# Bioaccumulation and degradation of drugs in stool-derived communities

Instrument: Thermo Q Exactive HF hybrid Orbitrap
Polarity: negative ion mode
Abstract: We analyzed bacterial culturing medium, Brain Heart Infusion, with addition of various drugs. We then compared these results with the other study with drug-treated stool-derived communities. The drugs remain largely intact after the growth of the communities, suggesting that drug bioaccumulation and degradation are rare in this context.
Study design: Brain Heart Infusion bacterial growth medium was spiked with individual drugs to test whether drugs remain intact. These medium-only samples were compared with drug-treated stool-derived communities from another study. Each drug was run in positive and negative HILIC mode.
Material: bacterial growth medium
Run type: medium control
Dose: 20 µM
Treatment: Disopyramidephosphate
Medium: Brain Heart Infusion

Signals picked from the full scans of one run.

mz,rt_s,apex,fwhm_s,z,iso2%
334.151,37,1.7e5,3,-,-
329.172,37,1.7e5,6,-,-
289.156,37,1.6e5,9,-,-
421.162,37,1.5e5,4,-,-
245.007,37,1.5e5,3,-,-
289.974,37,1.5e5,2,-,-
297.083,37,1.3e5,2,-,-
305.114,37,1.2e6,7,1,-
220.098,37,7.6e5,7,1,-
295.086,37,4.5e5,3,-,-
128.071,37,3.1e5,6,-,-
241.029,37,2.5e5,5,-,-
123.019,37,2.5e5,5,-,-
108.045,37,2.3e5,7,-,-
224.056,37,1.5e5,7,-,-
202.964,38,4.4e5,3,-,-
303.156,38,4.3e5,7,-,-
206.997,38,4.0e5,5,-,-
171.027,38,3.3e5,3,-,-
204.070,38,2.7e5,4,-,-
245.096,38,2.6e5,4,-,-
451.293,38,2.4e5,7,-,-
185.962,38,2.4e5,3,-,-
180.030,38,2.4e5,8,-,-
212.038,38,2.2e5,5,-,-
175.097,38,1.4e5,4,-,-
278.140,38,1.4e5,8,-,-
295.130,38,1.3e5,13,-,-
180.981,38,5.3e5,8,-,-
125.024,38,4.5e5,5,-,-
240.085,38,2.4e5,5,-,-
339.156,39,1.8e5,8,-,-
257.151,39,1.1e6,8,1,-
139.051,39,8.3e5,5,-,-
144.045,39,8.1e5,6,-,-
141.867,39,2.8e5,7,-,-
288.109,39,2.7e5,3,-,-
257.076,39,2.2e5,3,-,-
286.091,39,2.1e5,5,-,-
318.028,39,2.0e5,3,-,-
139.039,39,1.8e5,5,-,-
345.203,39,1.8e5,3,-,-
371.144,39,1.8e5,6,-,-
185.865,39,1.6e5,7,-,-
283.021,39,1.3e5,20,-,-
334.162,39,6.2e5,4,-,-
178.965,39,3.6e5,3,-,-
445.194,39,3.3e5,3,-,-
349.137,39,2.5e5,4,-,-
191.855,39,2.0e5,8,-,-
293.097,39,1.7e5,6,-,-
366.134,39,1.5e5,3,-,-
140.071,39,1.5e5,15,-,-
286.141,39,1.3e5,8,-,-
320.146,40,1.4e6,4,-,-
235.093,40,4.0e5,3,-,-
352.009,40,2.3e5,2,-,-
255.822,40,2.2e5,8,-,-
334.126,40,1.7e5,4,-,-
265.847,40,1.5e5,5,-,-
131.034,41,1.2e6,3,-,-
366.152,41,4.2e5,6,-,-
411.131,41,3.1e5,7,-,-
167.931,41,2.1e5,8,-,-
173.926,41,1.7e5,10,-,-
209.082,41,1.6e5,9,-,-
278.115,41,1.3e5,4,-,-
189.858,41,1.4e6,8,-,-
145.050,41,9.4e5,4,-,-
168.886,41,9.0e5,6,-,-
195.935,41,6.0e5,5,-,-
290.869,41,6.0e5,5,-,-
212.884,41,5.3e5,6,-,-
121.076,41,3.2e5,3,-,-
263.850,41,3.1e5,5,-,-
257.819,41,2.4e5,6,-,-
141.055,41,2.1e5,3,-,-
129.975,41,1.5e5,6,-,-
322.105,41,1.3e5,5,-,-
337.957,41,1.3e5,3,-,-
112.953,42,7.4e5,8,-,-
102.985,42,6.2e5,4,-,-
207.918,42,5.1e5,6,-,-
306.131,42,4.6e5,6,-,-
122.893,42,3.1e5,6,-,-
195.953,42,3.0e5,5,-,-
113.008,42,1.8e5,5,-,-
163.928,42,1.7e5,6,-,-
308.967,42,1.6e5,4,-,-
364.173,42,1.4e5,5,-,-
208.856,42,1.4e5,8,-,-
114.055,42,1.1e6,8,-,-
149.027,42,1.1e6,6,-,-
224.909,42,5.4e5,5,-,-
186.897,42,3.3e5,6,-,-
245.895,42,2.7e5,5,-,-
103.919,42,2.5e5,5,-,-
274.093,42,2.3e5,7,-,-
292.896,42,2.1e5,4,-,-
404.105,42,2.1e5,7,-,-
231.943,42,1.9e5,5,-,-
128.959,42,1.8e5,23,-,-
184.007,42,1.7e5,9,-,-
264.018,42,1.5e5,13,-,-
111.957,42,1.5e5,7,-,-
431.215,42,1.4e5,6,-,-
315.099,42,1.4e5,13,-,-
376.192,42,1.3e5,6,-,-
204.932,42,1.3e5,5,-,-
124.040,42,1.3e6,6,1,-
239.904,42,9.8e5,5,-,-
248.922,42,9.5e5,6,-,-
170.884,42,2.9e5,6,-,-
162.939,42,2.7e5,5,-,-
240.902,42,2.0e5,5,-,-
321.002,42,1.5e5,3,-,-
320.110,43,4.9e5,6,-,-
337.993,43,4.5e5,4,-,-
221.077,43,3.6e5,5,-,-
349.116,43,2.7e5,4,-,-
388.136,43,2.6e5,6,-,-
213.916,43,2.2e5,5,-,-
126.055,43,2.2e5,12,-,-
351.918,43,2.2e5,4,-,-
368.146,43,1.7e5,6,-,-
149.912,43,1.5e5,4,-,-
272.076,43,1.4e5,6,-,-
60.474,43,1.4e5,5,-,-
222.830,43,1.3e5,6,-,-
68.995,43,1.5e6,2,-,-
239.067,43,1.1e6,2,1,-
130.050,43,9.3e5,1,-,-
290.009,43,2.2e5,5,-,-
352.118,43,1.6e5,8,-,-
140.017,43,1.5e5,6,-,-
197.093,43,1.4e5,11,-,-
265.104,44,9.1e5,5,1,-
128.017,44,7.9e5,8,-,-
190.050,44,7.0e5,7,-,-
264.088,44,6.1e5,5,-,-
232.028,44,4.9e5,6,-,-
269.078,44,3.6e5,5,-,-
272.093,44,3.2e5,11,-,-
253.046,44,1.6e5,5,-,-
111.008,44,1.6e5,8,-,-
385.993,44,1.5e5,5,-,-
278.068,44,1.5e5,5,-,-
360.142,44,1.4e5,5,-,-
352.136,44,1.3e5,4,-,-
187.042,44,1.3e6,2,-,-
188.949,44,1.0e6,3,-,-
175.061,44,8.3e5,6,-,-
375.189,44,7.9e5,6,-,-
168.041,44,5.7e5,2,-,-
157.011,44,4.8e5,3,-,-
153.019,44,3.6e5,3,-,-
186.045,44,3.0e5,2,-,-
405.199,44,2.8e5,5,-,-
179.001,44,2.8e5,7,-,-
144.959,44,2.6e5,2,-,-
255.062,44,2.3e5,4,-,-
171.946,44,2.3e5,3,-,-
349.902,44,2.2e5,3,-,-
291.200,44,2.0e5,6,-,-
243.060,44,1.9e5,6,-,-
316.102,44,1.8e5,8,-,-
364.137,44,1.6e5,5,-,-
63.992,44,1.6e5,7,-,-
207.062,44,1.5e5,2,-,-
348.141,44,1.5e5,3,-,-
305.216,44,1.4e5,8,-,-
417.199,44,1.4e5,4,-,-
448.184,44,1.3e5,5,-,-
209.066,44,3.8e5,3,-,-
256.065,44,2.3e5,3,-,-
114.019,44,2.2e5,11,-,-
227.140,44,2.1e5,11,-,-
102.055,44,2.0e5,3,-,-
322.884,44,1.6e5,2,-,-
197.808,44,1.3e5,6,-,-
87.008,45,5.9e5,10,-,-
216.056,45,5.1e5,3,-,-
320.074,45,3.7e5,3,-,-
190.017,45,2.5e5,7,-,-
170.045,45,2.2e5,5,-,-
362.993,45,2.0e5,2,-,-
343.126,45,1.8e5,4,-,-
306.094,45,1.6e5,6,-,-
99.008,45,1.4e5,18,-,-
289.122,45,1.4e5,5,-,-
363.029,45,1.4e5,15,-,-
267.010,45,1.3e5,10,-,-
207.008,45,1.3e5,19,-,-
218.013,45,1.1e6,3,-,-
175.097,45,4.3e5,3,-,-
246.078,45,3.2e5,7,-,-
112.040,45,2.1e5,5,-,-
394.141,45,1.8e5,4,-,-
254.013,45,1.7e5,2,-,-
362.157,45,1.7e5,7,-,-
